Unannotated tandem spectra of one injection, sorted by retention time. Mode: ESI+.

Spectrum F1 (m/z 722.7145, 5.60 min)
strong (>30%): 704.334 690.329 705.215 691.291
medium (5-30%): 705.429 677.166 706.097 683.614 703.113 335.999 686.159 540.924 684.064 692.377 492.960 618.023 704.016 628.897 679.178 696.178 703.413 514.399

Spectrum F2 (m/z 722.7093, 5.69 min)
strong (>30%): 489.893 490.882 705.124
medium (5-30%): 703.203 706.000 403.897 473.904 491.899 688.126 471.772 536.023 517.884 686.127 565.671 691.256 565.943 444.866 257.147 703.982 472.179 476.048 690.397

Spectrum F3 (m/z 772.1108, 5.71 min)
strong (>30%): 538.028 520.010 539.044
medium (5-30%): 540.034 522.057 541.019 359.877 377.874 519.009 518.034 754.210 520.903 753.130 492.003 521.072 490.029 752.182 480.033 522.888 375.909 539.643 522.274

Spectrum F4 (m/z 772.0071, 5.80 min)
strong (>30%): 537.955 377.898 754.196 540.046 489.908 539.059 522.042 755.125 359.905 752.187 753.906
medium (5-30%): 502.023 753.620 725.061 698.242 471.982 491.954 538.118 737.300 561.086 684.147 736.585

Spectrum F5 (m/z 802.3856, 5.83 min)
strong (>30%): 783.280 568.073 784.279 745.291 551.155 786.250 757.246 569.075 614.585 622.022 549.067 783.027 335.772 551.925 785.352 549.435 331.847 621.015 581.076 785.158 755.948 747.210

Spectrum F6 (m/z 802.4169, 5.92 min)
strong (>30%): 568.056 522.113
medium (5-30%): 523.079 566.970 521.047 566.108 569.196 550.987 550.084 520.047 784.249 503.977 571.052 785.230 567.211 598.081 451.979 568.499 508.943 786.358 568.870 516.005

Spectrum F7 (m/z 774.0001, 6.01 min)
strong (>30%): 540.080 538.039 494.001 539.037 492.007
medium (5-30%): 522.097 541.039 335.017 492.974 755.328 756.368 754.459 492.807 537.558 700.085 756.994 555.959 461.985 756.024 522.951 754.083 568.024

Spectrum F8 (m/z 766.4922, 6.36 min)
strong (>30%): 518.006 534.050 747.225 518.947 748.193 534.975 516.026
medium (5-30%): 532.081 517.059 536.010 749.466 486.952 508.083 557.523 293.053 732.520 709.218 730.116 529.929 499.960 618.053 733.270

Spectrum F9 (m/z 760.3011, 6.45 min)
strong (>30%): 508.105 509.011
medium (5-30%): 741.291 742.261 506.015 449.980 504.024 504.992 490.038 743.250 526.129 742.734 742.029 523.086 522.013 467.937 525.936 507.001 452.991 511.147 715.195 699.222

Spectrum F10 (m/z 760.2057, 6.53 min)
strong (>30%): 742.231 724.254 740.216 741.297 743.253 725.164 723.156 525.861 516.079 484.107 536.941 738.959 507.086 709.115 385.005 687.105 703.244 527.964 511.951 528.898 703.898 713.358

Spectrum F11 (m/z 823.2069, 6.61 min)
strong (>30%): 805.312 585.095 746.228 763.230 804.258 764.247 584.105 585.869 807.056 776.253 747.230 586.168 752.106 571.079 592.226
medium (5-30%): 341.928 803.244 499.940 803.894 570.150 559.991 806.208

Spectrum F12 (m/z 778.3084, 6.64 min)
strong (>30%): 759.214 760.256 761.122 542.086 539.967 732.203 744.210 522.063 535.001 523.116 541.202 731.275 547.886 570.059 733.160 761.344 494.961 715.135 489.922 757.993 719.258 511.031

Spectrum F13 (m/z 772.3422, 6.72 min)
strong (>30%): 537.069 538.002 492.963 754.228 536.113 494.028 753.056 494.970 492.077
medium (5-30%): 520.003 522.113 538.970 534.997 755.247 493.167 512.947 690.145 521.030 739.197 550.211 737.354 736.242

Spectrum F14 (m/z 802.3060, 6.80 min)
strong (>30%): 550.037 568.034 522.094 504.083
medium (5-30%): 505.107 569.038 523.051 551.034 756.247 566.068 755.903 506.070 333.973 738.262 568.719 567.115 548.064
weak (<5%): 782.115 520.066 756.967 783.297 548.963

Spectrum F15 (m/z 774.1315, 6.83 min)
strong (>30%): 522.090 523.071 538.044 540.071 539.124
medium (5-30%): 504.073 756.253 754.189 520.094 502.019 506.112 287.915 521.031 757.265 541.023 755.250 505.118 755.933 540.567 738.171 493.994 507.045

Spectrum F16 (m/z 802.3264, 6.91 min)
strong (>30%): 568.068 569.067 550.051 784.264 522.022
medium (5-30%): 756.365 504.043 567.111 783.216 766.212 766.373 566.155 784.993 551.037 757.094 598.928 505.061 567.638 562.959 500.024 481.054 723.190

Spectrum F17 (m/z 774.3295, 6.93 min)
strong (>30%): 521.039 755.261 756.314 540.090 538.982 538.053 522.038 757.272 520.027 524.036 742.247
medium (5-30%): 506.088 753.944 523.113 738.185 504.065 754.242 757.049 525.058 727.286 505.023 518.002

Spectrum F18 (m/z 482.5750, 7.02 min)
strong (>30%): 454.028 455.089 467.012 241.961 438.941 214.053
medium (5-30%): 239.959 439.999 277.975 456.001 467.983 226.920 454.823 464.975 435.000 409.023 360.093 453.005 294.912 381.000 424.999 439.172

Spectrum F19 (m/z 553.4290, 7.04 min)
strong (>30%): 485.002
medium (5-30%): 487.089 486.136 412.959 508.023 305.960 292.897 507.068
weak (<5%): 416.897 524.053 535.109 534.165 493.834 536.104 382.897 468.073 428.959 336.883 426.928 466.903 185.022 304.896

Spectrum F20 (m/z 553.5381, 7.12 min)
strong (>30%): 485.122
medium (5-30%): 524.210 465.053 483.116 256.053 304.897 487.085 536.083 244.959 486.069 293.928 288.991 295.699 512.033
weak (<5%): 430.021 308.959 485.767

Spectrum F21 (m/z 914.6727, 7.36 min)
strong (>30%): 896.457 895.271
medium (5-30%): 617.277 471.070 521.092 351.973 897.302 750.085 815.284 444.022 655.323 898.329 871.604 491.164 414.915 800.516 541.053 798.373 855.295 540.054 802.260 836.805

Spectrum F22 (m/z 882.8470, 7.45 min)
strong (>30%): 769.347 437.000 837.412 783.364 770.380 865.343 641.276 738.411 771.342
medium (5-30%): 864.272 437.958 724.297 468.913 670.125 866.389 486.011 653.320 767.369 698.338 478.194 848.302 642.244

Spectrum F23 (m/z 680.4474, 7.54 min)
strong (>30%): 634.120 630.179 490.021 471.925 635.195 662.255 661.164 648.166 429.987 663.111 430.965
medium (5-30%): 645.166 473.008 651.217 612.199 584.053 612.996 572.053 602.331 664.192 474.897 563.267

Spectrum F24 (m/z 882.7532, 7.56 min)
strong (>30%): 769.334 837.476 864.300 863.243 724.226 865.265 770.344 641.297 486.012 863.465 523.017 783.310 670.295 741.240 866.363 855.425 850.489
medium (5-30%): 585.196 647.241 698.251 336.077 531.338

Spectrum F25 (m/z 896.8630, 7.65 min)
strong (>30%): 783.354 879.432 878.437 825.381 695.238 877.216 851.374 667.293 784.428 738.327 325.114 684.342 868.506 739.346 877.485 826.431 799.406 436.951
medium (5-30%): 880.554 471.979 880.269 879.233

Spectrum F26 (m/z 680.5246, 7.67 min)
strong (>30%): 634.199 635.161 664.126
medium (5-30%): 590.056 662.173 602.111 522.120 474.034 464.209 614.084 562.086 429.897 648.188 473.066 651.155 631.393 649.142 343.147 427.036 630.018 645.022 661.549

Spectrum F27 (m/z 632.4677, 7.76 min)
strong (>30%): 614.106 615.179 536.067
medium (5-30%): 427.954 318.922 605.164 599.198 618.067 372.933 572.079 558.054 604.169 277.863 242.039 586.270 576.050 373.893 596.209 358.235 294.991 347.928 554.112

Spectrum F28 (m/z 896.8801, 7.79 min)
strong (>30%): 436.963
medium (5-30%): 878.388 483.026 879.292 783.358 877.330 784.380 880.365 481.017 738.327 870.372 438.022 325.027 613.230 565.234
weak (<5%): 619.178 798.410 852.298 860.250 453.042 851.385 641.163

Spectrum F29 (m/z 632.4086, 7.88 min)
strong (>30%): 614.098 615.170 596.201 604.155 518.129
medium (5-30%): 536.047 613.208 603.294 427.927 428.911 198.897 241.974 373.032 442.102 345.978 576.082 605.116 588.115 278.918 538.087 574.984 616.174

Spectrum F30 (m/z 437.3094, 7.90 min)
strong (>30%): 302.893 418.028 303.917 390.084 227.022
medium (5-30%): 418.803 419.121 178.834
weak (<5%): 241.737

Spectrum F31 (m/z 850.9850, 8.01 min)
strong (>30%): 436.922 831.276 832.360
medium (5-30%): 834.230 834.520 437.989 805.337 618.226 448.893 813.308 425.075 630.112 540.022 654.153 815.116 613.350 475.053 789.303 706.315 745.117 833.651 833.300

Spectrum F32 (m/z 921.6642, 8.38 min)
strong (>30%): 461.051 904.431 902.291 462.041
medium (5-30%): 903.322 706.121 892.433 482.896 625.195 902.498 443.027 534.116 687.245 905.403 668.116 704.005 320.053 876.445 781.708 476.978 691.227 905.145

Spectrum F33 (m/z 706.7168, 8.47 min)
strong (>30%): 688.336 443.985 687.303 489.068 500.122 444.955 689.343 669.316 689.153 674.963 633.365 541.124 662.120 319.022 575.115 491.054
medium (5-30%): 287.991 643.058 672.157 410.990 429.988 609.091

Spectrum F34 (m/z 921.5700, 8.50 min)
strong (>30%): 904.389 903.335 902.453 905.492
medium (5-30%): 661.392 892.473 704.070 874.205 706.067 819.361 497.012 902.217 674.232 894.244 891.181 875.867 846.272 901.472 690.100 480.022 796.210 626.094

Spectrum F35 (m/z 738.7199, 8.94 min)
strong (>30%): 378.039
medium (5-30%): 703.324 720.345 685.369 704.344 657.355 721.346 379.034 722.419 649.186 675.288 702.366 687.303 594.375 686.505 343.023 360.934 704.806 525.074 719.217 438.959
weak (<5%): 578.022

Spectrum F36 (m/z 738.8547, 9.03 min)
strong (>30%): 722.231 703.465 378.084 260.991 704.084 721.526 720.447 719.240 655.133 597.179 685.445 568.023 721.932 703.196 567.522 388.834 378.869 533.428 721.247 720.179 470.991 360.959

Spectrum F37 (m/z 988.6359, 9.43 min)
strong (>30%): 736.313 970.419 522.053 754.258 971.371 737.302 756.298
medium (5-30%): 969.411 905.312 448.121 757.228 522.996 755.198 738.326 971.587 755.430 753.323 907.298 449.110 735.301 505.034 723.202

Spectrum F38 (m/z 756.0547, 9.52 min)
strong (>30%): 522.079 532.991 645.122 287.733 739.291 523.060 538.245 720.304 524.897 738.267 722.397 475.959 503.976 695.232 521.093
medium (5-30%): 521.706 406.897 737.345 738.555 508.008 459.875 724.179

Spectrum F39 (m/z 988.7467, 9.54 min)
strong (>30%): 505.090 506.126 969.205 487.067 971.402 970.373
medium (5-30%): 969.515 547.166 507.076 916.214 941.158 476.866 505.242 930.743 891.428 737.434 570.772 952.241 739.459 907.584 712.428 972.610

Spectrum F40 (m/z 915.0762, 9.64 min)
strong (>30%): 469.036
medium (5-30%): 470.020 467.092 895.422 468.036
weak (<5%): 449.022 468.463 897.336 447.046 815.242 861.405 471.119 670.334 898.295 896.486 896.180 868.355 877.549

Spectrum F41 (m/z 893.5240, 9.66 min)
strong (>30%): 874.371 446.997 448.106 445.268 876.294 515.899 783.210 874.075 838.299 638.054 382.772
medium (5-30%): 639.556 875.274 538.991 811.741 831.178 828.117 372.928 427.928 590.615 672.210 344.397

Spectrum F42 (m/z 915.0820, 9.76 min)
strong (>30%): 897.365 469.030 898.357 443.891 895.406 877.519 467.081 879.316 650.089 694.365 678.191 802.522 684.206 831.209 670.126 853.386 882.138 529.742 845.866 463.105
medium (5-30%): 896.173 836.064

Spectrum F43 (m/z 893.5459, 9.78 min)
strong (>30%): 875.386 874.216 876.278 810.329 688.272 376.803 615.272 858.034 806.304 448.959 402.991 862.865 851.278 571.213 486.147 847.088 876.513
medium (5-30%): 655.147 860.389 614.272 833.618 447.056

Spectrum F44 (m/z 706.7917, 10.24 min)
strong (>30%): 688.262 388.938 447.949 379.022 607.222 389.972
medium (5-30%): 390.889 690.452 373.891 230.994 689.159 623.273 300.196 415.784 367.908 414.913 688.440 595.334 480.066 324.888 360.943 263.977

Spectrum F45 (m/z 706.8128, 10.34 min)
strong (>30%): 670.310 372.191 689.370 354.959 587.349 403.244 688.285 544.209 481.149 492.022 622.180
medium (5-30%): 467.969 410.984 687.305 497.147 373.928 417.856 368.928 316.991 391.178 362.914 487.082

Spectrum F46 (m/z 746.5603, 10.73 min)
strong (>30%): 547.156
medium (5-30%): 491.138 546.792 709.397 448.272 729.315 364.897 730.150 713.336 708.695 716.648 512.241 728.409 513.053 289.022 486.006 370.991 371.991 487.210 605.147 663.962 454.115

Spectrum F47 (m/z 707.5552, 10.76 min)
strong (>30%): 688.364 525.135 691.254 691.578 307.835 689.266 608.024 678.289 663.310 454.056 251.025 432.086 273.897 429.053 526.021 658.710 626.298
medium (5-30%): 389.885 497.835 660.053 375.115 389.008

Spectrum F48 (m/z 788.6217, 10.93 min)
strong (>30%): 770.447 364.911 706.200 744.556 769.217 408.206 531.269 534.991
medium (5-30%): 429.991 722.303 318.147 709.452 724.416 396.022 725.298 460.053 469.804 761.546 715.366 505.085 588.210 756.376

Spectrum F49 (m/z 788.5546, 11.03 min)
strong (>30%): 770.285 530.335 546.744 472.128 770.550 604.401 708.262 489.133 537.996 772.459 670.303 491.209 578.241 769.501 540.115 610.459 745.458 514.209 427.990 615.496 490.240 771.935

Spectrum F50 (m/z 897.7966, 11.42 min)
strong (>30%): 879.548 639.100 878.341 551.399 881.553 854.358 453.147 641.367 815.530 613.272 878.538 456.741 653.274 443.178 584.307 670.210 447.866 878.848 457.168 538.272 613.488 537.522

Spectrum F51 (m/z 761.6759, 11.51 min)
strong (>30%): 743.399 744.391
medium (5-30%): 503.096 445.982 413.978 547.213 742.392 443.952 417.949 733.380 732.403 300.063 460.922 444.744 503.942 487.004 461.910 523.319 745.352 389.993 716.201 331.094

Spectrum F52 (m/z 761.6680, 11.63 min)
strong (>30%): 744.477 743.393 742.371 353.155 443.976 441.926 378.053 732.347
medium (5-30%): 415.946 504.306 466.959 742.991 714.347 461.009 725.210 432.107 435.865 469.989 471.963 696.681 726.352 461.967

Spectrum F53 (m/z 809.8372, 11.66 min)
strong (>30%): 792.307 791.293 353.083 791.628 479.067 790.438 793.388 643.356
medium (5-30%): 761.469 710.393 707.334 567.431 735.087 633.709 587.147 395.047 359.306 792.081 719.317 681.201 600.273 480.013

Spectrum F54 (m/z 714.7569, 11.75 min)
strong (>30%): 696.342 640.253 697.481
medium (5-30%): 641.386 433.130 695.251 695.461 575.478
weak (<5%): 435.056 540.303 355.711 433.972 698.086 696.695 406.825 285.178 309.793 624.248 665.335 313.167 551.428 631.928

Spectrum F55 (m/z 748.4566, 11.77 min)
strong (>30%): 510.035 511.074
medium (5-30%): 700.386 449.056 729.428 476.209 493.959 462.034 591.355 438.429 730.331 731.289 513.084 456.023 509.315 291.178 353.050 627.429 661.259 702.364 414.053 703.352

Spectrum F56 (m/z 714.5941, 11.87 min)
strong (>30%): 696.349 697.228 575.352 414.776 640.509
medium (5-30%): 666.085 697.547 694.647 284.744 543.392 479.148 698.553 452.990 677.460 535.116 532.209 527.241 697.680 591.210 566.491 652.570 250.959

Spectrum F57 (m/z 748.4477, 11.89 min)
strong (>30%): 730.493 537.147 554.334 447.054 307.991 428.241 731.210 701.519 514.303 362.991 263.866 729.267 674.241 458.991 491.149 719.430 463.096 703.303 621.272 573.334 493.139 666.913

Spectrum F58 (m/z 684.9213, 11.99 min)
strong (>30%): 666.617 667.584
medium (5-30%): 648.547 668.670 667.296 262.970 384.248 649.482
weak (<5%): 649.655 282.165 300.146 260.834 354.866 429.022 546.210 668.030 452.056

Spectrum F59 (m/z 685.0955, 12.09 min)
strong (>30%): 666.607 667.572
medium (5-30%): 668.486 648.406 668.129 648.856 649.647
weak (<5%): 657.351 650.481 282.207 603.152 602.230 631.324 461.178 338.881 604.280 332.996 517.368 229.039 419.022 478.959 471.024

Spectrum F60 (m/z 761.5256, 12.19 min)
strong (>30%): 713.344 703.304 401.056 483.087 680.066 715.616 743.466 507.078 505.135 618.303 678.180 321.959 472.178 717.652 487.019 376.897 742.395 513.212 494.959 462.772 401.982 449.959

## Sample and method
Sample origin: Fungi
Acquired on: amaZon X
Study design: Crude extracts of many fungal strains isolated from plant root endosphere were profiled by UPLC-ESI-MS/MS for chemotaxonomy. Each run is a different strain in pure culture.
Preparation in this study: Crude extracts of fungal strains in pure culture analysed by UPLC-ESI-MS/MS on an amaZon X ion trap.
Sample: setting: root endosphere isolate; method: UPLC-ESI-MS/MS, amaZon X; material: crude extract of pure fungal culture
Study: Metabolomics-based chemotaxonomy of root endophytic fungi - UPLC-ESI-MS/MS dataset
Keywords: Endophytes, Fungi
Accession: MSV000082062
